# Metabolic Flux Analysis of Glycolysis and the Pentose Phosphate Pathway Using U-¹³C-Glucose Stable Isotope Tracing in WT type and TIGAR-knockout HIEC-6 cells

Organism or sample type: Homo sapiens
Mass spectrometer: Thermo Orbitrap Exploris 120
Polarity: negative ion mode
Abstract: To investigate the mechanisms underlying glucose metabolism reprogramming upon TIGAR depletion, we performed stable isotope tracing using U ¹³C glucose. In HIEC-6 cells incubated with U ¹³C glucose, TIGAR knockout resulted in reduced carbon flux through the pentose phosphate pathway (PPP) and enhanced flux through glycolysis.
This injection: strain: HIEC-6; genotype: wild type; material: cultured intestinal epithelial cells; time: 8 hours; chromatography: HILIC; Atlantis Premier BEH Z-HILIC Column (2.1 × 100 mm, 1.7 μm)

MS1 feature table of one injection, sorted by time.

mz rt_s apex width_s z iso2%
165.8376 1 6.1e5 1 - -
92.9280 2 2.7e5 2 - -
167.8349 2 2.1e5 2 - -
136.8917 2 1.3e6 5 - -
117.9287 2 1.1e6 4 - -
160.9355 3 1.4e6 2 1 -
92.9280 4 2.8e5 3 - -
118.9269 4 3.0e5 4 - -
114.9341 4 5.2e5 9 - -
132.9002 4 2.1e5 2 - -
190.8592 4 2.1e5 9 - -
160.9355 5 1.5e6 7 - -
135.8948 5 4.4e5 2 - -
163.8403 5 7.2e5 3 - -
159.9392 5 5.4e5 3 - -
144.8664 5 2.3e5 5 - -
121.9441 5 1.6e5 8 - -
146.9660 6 5.9e5 10 - -
165.8373 7 6.9e5 4 - -
92.9280 7 3.1e5 3 - -
118.9269 8 3.0e5 4 - -
141.0169 8 1.2e6 11 - -
161.9136 8 2.0e5 2 - -
117.9287 8 1.1e6 4 - -
167.8348 8 2.2e5 2 - -
136.8917 9 1.3e6 2 - -
92.9280 9 2.8e5 3 - -
163.8403 9 7.7e5 2 - -
165.8373 9 6.7e5 4 - -
168.9894 10 5.8e5 1 - -
119.9470 10 4.6e5 6 - -
136.8917 10 1.2e6 4 - -
118.9269 11 2.8e5 2 - -
117.9287 11 1.1e6 2 - -
159.9392 11 5.5e5 4 - -
114.9493 11 2.7e5 2 - -
158.9394 11 1.4e6 1 - -
119.9470 11 4.5e5 4 - -
211.9292 12 1.8e5 17 - -
73.0295 12 2.8e5 6 - -
114.9343 12 4.6e5 2 - -
135.8948 13 4.7e5 3 - -
114.9493 13 2.6e5 4 - -
146.9660 13 5.7e5 2 - -
135.8948 14 4.3e5 4 - -
159.9392 14 5.3e5 3 - -
160.9355 14 1.4e6 1 - -
119.9470 15 4.8e5 2 - -
118.9269 15 2.9e5 3 - -
167.8350 15 1.6e5 2 - -
154.9474 15 2.0e5 6 - -
165.8373 16 6.9e5 5 - -
163.8403 16 6.8e5 3 - -
121.9441 16 1.7e5 10 - -
168.9894 17 6.0e5 3 - -
154.9474 17 1.9e5 3 - -
118.9269 17 2.8e5 2 - -
114.9493 17 2.5e5 3 - -
163.8403 18 6.7e5 3 - -
92.9280 18 3.0e5 2 - -
94.9250 18 2.0e5 5 - -
119.9470 18 4.6e5 4 - -
94.9251 19 1.8e5 2 - -
135.8948 20 5.1e5 4 - -
159.9392 20 7.5e5 6 - -
142.9250 20 4.7e5 13 - -
154.9474 20 2.0e5 4 - -
407.2956 20 1.7e5 2 - -
433.1405 20 3.4e5 2 1 -
132.9002 20 3.2e5 7 - -
443.2474 20 2.8e5 2 1 -
865.5024 21 1.8e6 2 1 -
141.0169 21 1.4e6 10 - -
489.2775 21 1.1e6 2 1 6
848.5346 21 8.2e5 2 1 17
388.1554 21 7.4e5 2 1 -
114.9341 21 7.4e5 7 - -
555.2858 21 4.8e5 2 1 -
118.9269 21 4.5e5 4 - -
343.1703 21 3.6e5 2 1 -
91.0221 21 3.3e5 3 - -
99.9257 21 3.3e5 19 - -
573.2079 21 3.3e5 2 1 -
242.1762 21 2.3e5 2 1 -
149.0096 21 2.1e5 2 - -
407.2476 21 1.8e5 2 - -
117.9287 21 1.8e6 12 - -
417.3222 21 1.6e6 2 1 -
389.2909 21 1.4e6 2 1 -
135.8948 21 1.2e6 4 - -
457.2263 21 1.0e6 2 1 -
455.1912 21 4.6e5 2 1 -
841.5024 21 4.2e5 2 1 -
167.8344 21 4.1e5 2 - -
839.4867 21 4.0e5 3 1 -
860.5346 21 3.2e5 2 1 -
146.8634 21 3.1e5 2 - -
390.2398 21 2.6e5 2 - -
817.5025 21 2.2e5 3 1 -
186.1136 21 1.9e5 2 - -
192.8563 21 1.8e5 6 - -
793.5025 21 1.7e5 2 - -
507.2882 21 1.6e5 2 - -
165.8374 21 1.4e6 2 - -
163.8403 21 1.3e6 2 - -
410.2215 21 1.0e6 2 1 25
434.2660 21 6.8e5 2 1 -
819.5183 21 6.7e5 2 - -
301.1661 21 6.2e5 2 - -
277.1661 21 6.1e5 2 - -
337.3113 21 5.1e5 3 1 -
413.1970 21 4.8e5 2 - -
144.8664 21 4.1e5 4 - -
483.2226 21 3.2e5 2 1 -
190.8593 21 3.1e5 5 - -
233.1547 21 2.9e5 4 - -
843.5179 21 2.6e5 2 1 -
449.1738 21 2.5e5 2 - -
367.2311 21 2.0e5 2 - -
311.2955 21 7.5e5 3 - -
250.1449 21 6.9e5 2 - -
205.1597 21 4.0e5 2 1 -
161.9136 21 3.3e5 5 - -
297.2800 21 3.0e5 4 - -
513.1222 21 2.8e5 2 - -
641.5722 21 2.0e5 1 - -
658.5166 22 1.6e6 2 1 -
239.0597 22 1.1e6 6 - -
697.4686 22 7.1e5 2 1 -
114.9493 22 3.8e5 25 - -
589.5178 22 3.3e5 2 - -
489.3253 22 2.5e5 2 - -
341.2227 22 2.2e5 4 - -
421.2030 22 2.1e5 1 - -
293.1798 22 1.2e6 2 1 -
224.0280 22 8.9e5 5 - -
211.1340 22 8.4e5 2 - -
363.2516 22 6.0e5 3 - -
309.2800 22 6.0e5 2 1 -
613.5412 22 4.1e5 2 1 -
307.2643 22 3.7e5 3 - -
820.5219 22 3.5e5 3 1 -
447.2704 22 2.9e5 2 - -
460.2240 22 2.8e5 3 - -
383.1896 22 2.7e5 4 - -
824.5814 22 2.7e5 4 - -
381.2410 22 2.7e5 3 - -
331.2644 22 2.6e5 2 - -
656.5006 22 2.1e5 2 - -
295.2643 22 2.1e5 3 - -
355.2643 22 1.6e5 2 - -
630.4851 22 1.6e6 2 1 9
669.4375 22 1.1e6 2 1 -
341.2696 22 8.6e5 3 1 -
892.6065 22 4.1e5 1 - -
297.0472 22 3.3e5 4 - -
890.5913 22 3.3e5 3 1 -
70.8164 22 2.5e5 3 - -
475.2618 22 2.2e5 2 - -
368.2420 22 2.0e5 2 - -
257.1395 22 2.0e5 2 - -
317.1394 22 1.8e5 3 - -
487.1972 22 1.8e5 2 - -
381.2316 22 1.7e5 3 - -
93.0207 22 1.6e5 3 - -
305.2486 23 1.2e6 3 1 -
279.1636 23 1.1e6 2 1 -
585.5098 23 3.3e5 2 - -
323.1898 23 3.3e5 2 - -
538.4114 23 2.2e5 3 - -
489.2128 23 2.2e5 4 - -
373.0452 23 1.8e5 4 - -
372.2751 23 1.6e5 2 - -
840.5761 23 1.7e6 4 - -
155.0269 23 1.4e6 1 - -
533.4550 23 1.2e6 2 1 -
845.6106 23 1.1e6 3 - -
561.4866 23 1.0e6 2 1 -
450.3589 23 9.6e5 2 1 -
395.2437 23 7.5e5 3 1 -
289.0870 23 5.2e5 2 - -
419.2390 23 4.8e5 2 - -
355.1581 23 4.7e5 3 - -
794.5335 23 4.6e5 3 1 -
157.0240 23 4.6e5 1 - -
796.5492 23 4.5e5 3 1 -
411.2391 23 3.8e5 2 - -
426.9680 23 3.6e5 2 - -
459.2264 23 2.9e5 3 - -
187.0976 23 2.9e5 2 - -
852.6124 23 2.6e5 2 - -
559.4708 23 2.0e5 2 - -
240.0592 23 2.0e5 4 - -
606.9929 23 2.0e5 2 - -
463.2104 23 1.9e5 3 - -
643.4889 23 1.8e5 2 - -
201.0710 23 9.2e5 4 1 28
309.1744 23 9.0e5 3 - -
864.5758 23 8.7e5 3 1 -
838.5604 23 8.4e5 3 1 -
814.5604 23 5.7e5 4 1 -
299.2016 23 5.4e5 3 - -
804.5760 23 5.3e5 4 - -
277.2173 23 5.0e5 3 - -
353.2003 23 4.7e5 2 - -
843.5936 23 3.8e5 4 - -
200.0120 23 3.6e5 1 - -
340.2103 23 3.4e5 3 - -
812.5445 23 3.4e5 2 - -
793.5713 23 3.3e5 4 - -
461.2941 23 3.1e5 2 - -
158.0611 23 3.0e5 1 - -
407.1874 23 2.9e5 2 - -
465.2890 23 2.9e5 4 - -
447.2155 23 2.4e5 2 - -
893.6098 23 2.3e5 3 1 -
628.4117 23 2.0e5 2 - -
277.1808 23 1.7e5 2 - -
184.9843 23 1.4e6 1 - -
249.1496 23 1.4e6 2 - -
370.2784 23 7.3e5 2 - -
422.3276 23 6.5e5 2 1 -
431.1948 23 5.8e5 3 - -
193.0870 23 5.1e5 2 - -
432.1923 23 4.7e5 4 - -
869.6093 23 4.5e5 4 - -
353.2098 23 4.4e5 3 - -
830.5915 23 4.3e5 2 1 -
277.1446 23 4.2e5 2 - -
166.0510 23 4.0e5 1 - -
251.2017 23 3.0e5 2 - -
397.2265 23 2.7e5 3 - -
323.1687 23 2.4e5 2 - -
390.2683 23 2.3e5 3 - -
802.5600 23 2.2e5 4 - -
746.5336 23 2.2e5 3 - -
789.5266 23 2.0e5 4 - -
698.3946 23 1.8e5 2 - -
786.5292 23 1.6e5 2 - -
267.2329 24 1.6e6 3 1 -
844.6074 24 1.4e6 4 - -
841.5795 24 8.0e5 4 - -
768.5185 24 7.9e5 3 - -
342.2471 24 7.5e5 3 - -
788.5448 24 7.5e5 3 1 27
149.0608 24 7.3e5 3 - -
764.5432 24 4.0e5 3 - -
309.2047 24 3.9e5 3 - -
298.2468 24 3.8e5 3 - -
746.5130 24 3.5e5 4 - -
239.2017 24 3.3e5 3 - -
356.2629 24 3.0e5 3 - -
776.5446 24 2.8e5 3 - -
847.6195 24 2.4e5 3 - -
323.2204 24 2.4e5 2 - -
225.1496 24 2.2e5 5 - -
774.5455 24 2.1e5 3 - -
801.5758 24 2.1e5 3 - -
210.1581 24 2.0e5 4 - -
254.9573 24 2.0e5 2 - -
580.2679 24 1.8e5 4 - -
690.4503 24 1.1e6 3 - -
842.5919 24 8.1e5 4 - -
165.0409 24 7.5e5 1 - -
354.2472 24 5.9e5 3 - -
748.5282 24 5.9e5 4 1 -
720.5186 24 5.3e5 3 1 98
152.0354 24 5.0e5 1 - -
766.5393 24 4.8e5 3 - -
199.1702 24 4.8e5 1 - -
723.5373 24 4.7e5 4 1 -
748.5496 24 3.9e5 4 - -
481.1635 24 3.9e5 3 - -
147.0451 24 3.8e5 1 - -
197.1547 24 3.6e5 13 - -
357.1495 24 3.0e5 4 - -
846.6172 24 2.6e5 5 - -
313.1917 24 2.6e5 3 - -
742.5384 24 2.5e5 3 - -
720.4976 24 2.3e5 3 - -
474.2335 24 2.2e5 2 - -
408.1482 24 1.8e5 2 - -
258.2417 24 1.7e5 3 - -
299.0264 24 4.2e5 2 - -
149.0096 24 3.6e5 1 - -
697.3916 24 3.3e5 4 - -
788.5235 24 3.2e5 3 - -
762.5080 24 3.1e5 2 - -
445.1868 24 3.1e5 4 - -
433.3323 24 3.0e5 2 - -
249.1861 24 2.8e5 2 - -
692.4664 24 2.7e5 3 - -
238.0721 24 2.5e5 2 - -
212.0751 24 1.9e5 2 - -
214.1894 24 1.7e5 2 - -
664.4348 24 6.1e5 3 1 -
769.5217 24 3.7e5 4 - -
155.0714 24 2.1e5 2 - -
319.2280 24 2.0e5 3 - -
434.2370 24 1.8e5 2 - -
113.0608 24 1.8e5 3 - -
297.2435 25 1.4e6 4 - -
299.2592 25 1.0e6 3 1 -
722.5341 25 9.5e5 4 - -
283.1105 25 5.1e5 2 - -
365.1393 25 4.7e5 3 - -
691.4536 25 4.5e5 4 - -
328.2314 25 3.7e5 4 - -
762.5291 25 3.6e5 3 - -
275.1688 25 3.4e5 3 - -
736.4764 25 2.1e5 3 - -
195.1390 25 1.2e6 2 1 -
135.0451 25 1.1e6 1 - -
213.1860 25 1.1e6 3 - -
556.2682 25 5.2e5 3 1 -
225.1860 25 4.3e5 2 - -
764.5238 25 4.2e5 4 1 -
295.2280 25 3.4e5 3 - -
150.0019 25 2.7e5 1 - -
293.2123 25 1.7e5 2 - -
239.1289 25 8.7e5 2 - -
144.0455 25 5.2e5 1 - -
248.9733 25 4.8e5 3 - -
298.1296 25 3.3e5 14 - -
734.4615 25 2.9e5 4 - -
101.0608 25 2.7e5 11 - -
138.0196 26 1.6e6 1 - -
136.8920 26 1.3e6 1 - -
269.2122 26 1.3e6 3 1 -
708.4459 26 5.9e5 4 1 -
197.0204 26 2.8e5 2 - -
151.0401 26 2.2e5 2 - -
168.9894 26 8.5e5 32 - -
235.1703 26 4.5e5 3 1 -
224.0565 26 3.6e5 2 - -
207.1391 26 3.3e5 4 - -
281.1734 26 2.4e5 1 - -
277.1809 26 2.3e5 2 - -
325.1575 26 2.1e5 2 - -
255.1967 26 2.1e5 2 - -
191.1805 26 2.0e5 3 - -
348.2755 26 1.7e5 2 - -
121.0295 26 1.5e6 1 1 -
141.0169 26 1.2e6 1 - -
202.0788 26 9.0e5 9 - -
285.2435 26 2.1e5 3 - -
168.0302 26 1.9e5 1 - -
271.2279 26 1.1e6 4 1 -
311.2229 26 1.6e5 3 - -
185.1547 27 1.2e6 2 1 -
225.0720 27 5.0e5 2 - -
233.1547 27 2.5e5 3 - -
194.9058 27 8.3e5 3 - -
680.4144 27 2.1e5 4 1 -
656.3573 27 1.9e5 4 1 -
369.0564 27 5.0e5 2 - -
277.1446 27 4.2e5 2 1 -
733.5503 27 3.6e5 5 - -
608.3570 27 2.9e5 4 - -
84.9906 27 2.3e5 2 - -
630.3413 27 8.5e5 4 1 -
761.5817 27 7.5e5 5 1 15
141.0169 28 1.1e6 1 - -
230.9969 28 7.6e5 2 - -
759.5658 28 6.2e5 5 1 -
353.0489 28 1.3e6 2 1 4
136.8920 28 1.3e6 2 - -
273.1272 28 9.1e5 5 2 -
108.0455 28 1.6e5 1 - -
183.0047 28 1.7e6 1 1 -
114.9341 28 6.0e5 5 - -
241.0731 28 5.0e5 2 1 -
236.0963 28 3.2e5 2 - -
201.0227 28 3.0e5 2 - -
165.8373 29 4.0e5 7 - -
582.3417 29 3.0e5 7 1 -
227.1653 29 1.6e5 4 - -
194.9058 29 1.1e6 3 - -
162.9824 29 1.1e6 1 - -
141.0169 29 1.1e6 2 - -
163.8403 29 4.4e5 5 - -
309.1704 29 2.9e5 4 - -
556.3049 29 2.4e5 5 1 -
93.0094 29 1.9e5 1 - -
160.9357 29 1.6e6 4 - -
117.9287 29 1.3e6 8 - -
236.1054 29 1.0e6 2 1 -
221.1547 29 5.7e5 3 1 -
225.0076 30 4.8e5 2 - -
142.9249 30 4.4e5 2 - -
472.2189 30 3.0e5 4 - -
554.2893 30 1.2e6 5 1 -
239.1262 30 3.5e5 2 - -
98.9490 30 2.2e5 2 - -
136.8919 30 1.4e6 1 - -
506.2888 30 9.0e5 5 1 -
99.0088 30 3.5e5 3 - -
414.2133 30 1.3e6 3 1 -
141.0169 30 1.1e6 2 - -
135.8948 31 5.4e5 7 - -
